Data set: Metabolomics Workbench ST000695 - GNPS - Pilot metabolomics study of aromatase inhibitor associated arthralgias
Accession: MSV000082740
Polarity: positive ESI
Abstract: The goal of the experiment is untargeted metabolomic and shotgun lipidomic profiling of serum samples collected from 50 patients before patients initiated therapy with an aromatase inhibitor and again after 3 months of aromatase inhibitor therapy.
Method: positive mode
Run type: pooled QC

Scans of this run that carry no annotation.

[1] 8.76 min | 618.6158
236.238 1
238.252 1
250.252 8
252.267 3
264.268 40
268.264 1
282.280 6
354.374 2
588.601 2
600.603 11
618.615 100

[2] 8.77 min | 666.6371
252.268 4
264.269 28
282.278 3
311.298 3
339.294 5
367.325 3
369.354 4
607.553 5
618.616 9
621.323 3
630.612 29
631.560 13
631.584 3
648.624 100
649.291 2
649.358 3
649.628 2
666.635 50

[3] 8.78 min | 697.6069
59.063 16
229.191 1
293.209 3
311.221 4
311.286 2
312.222 3
369.350 17
370.353 25
580.528 2
582.538 3
582.566 1
600.465 2
618.600 4
618.637 1
679.647 1
680.545 2
680.575 3
697.604 100

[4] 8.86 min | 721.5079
59.063 7
195.029 1
217.016 1
278.279 1
339.296 1
369.349 2
370.354 2
384.337 1
426.372 1
451.223 2
462.359 1
579.540 1
580.535 10
621.645 1
645.629 1
645.655 1
704.578 1
721.506 100

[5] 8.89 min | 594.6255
59.064 15
59.075 4
155.148 2
181.085 2
195.039 10
236.237 2
254.285 6
264.269 4
272.299 2
310.311 4
336.260 2
428.331 3
520.566 2
559.547 3
576.596 12
577.563 31
585.919 4
594.622 100

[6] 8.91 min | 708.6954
59.063 14
264.266 1
409.331 2
411.349 3
435.346 1
437.362 2
463.375 1
465.389 1
491.407 3
519.441 3
547.471 2
575.501 1
603.535 1
632.631 5
650.652 1
667.236 1
690.670 1
708.694 100

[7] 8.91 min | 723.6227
59.063 14
335.210 1
454.216 2
579.371 1
580.362 2
608.574 1
632.611 1
650.651 1
663.458 1
663.530 2
664.447 1
688.487 1
688.687 1
705.481 1
706.502 37
723.620 100

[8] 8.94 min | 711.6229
59.063 42
264.267 23
282.281 4
409.319 12
578.507 3
632.622 53
650.653 6
654.213 3
670.230 18
670.246 15
676.433 3
693.657 3
694.605 3
711.615 100

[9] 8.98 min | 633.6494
252.266 10
253.270 6
264.268 100
265.271 85
282.278 16
283.283 10
368.387 3
369.392 3
429.364 3
603.629 10
615.622 35

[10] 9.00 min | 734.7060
59.064 10
184.074 23
435.344 35
437.362 72
439.375 26
463.374 32
489.386 19
491.408 15
517.422 37
519.440 16
545.452 18
547.466 23
573.480 33
601.518 39
635.659 7
717.596 9
717.620 8
734.707 100

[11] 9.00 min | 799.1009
184.071 2
217.018 57
393.032 2
411.045 100
587.059 7
605.072 30
781.082 2
799.100 17

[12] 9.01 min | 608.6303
195.035 1
236.240 1
268.301 21
286.312 4
340.359 8
550.542 1
590.622 32
591.550 1
591.575 1
591.599 3
608.632 100
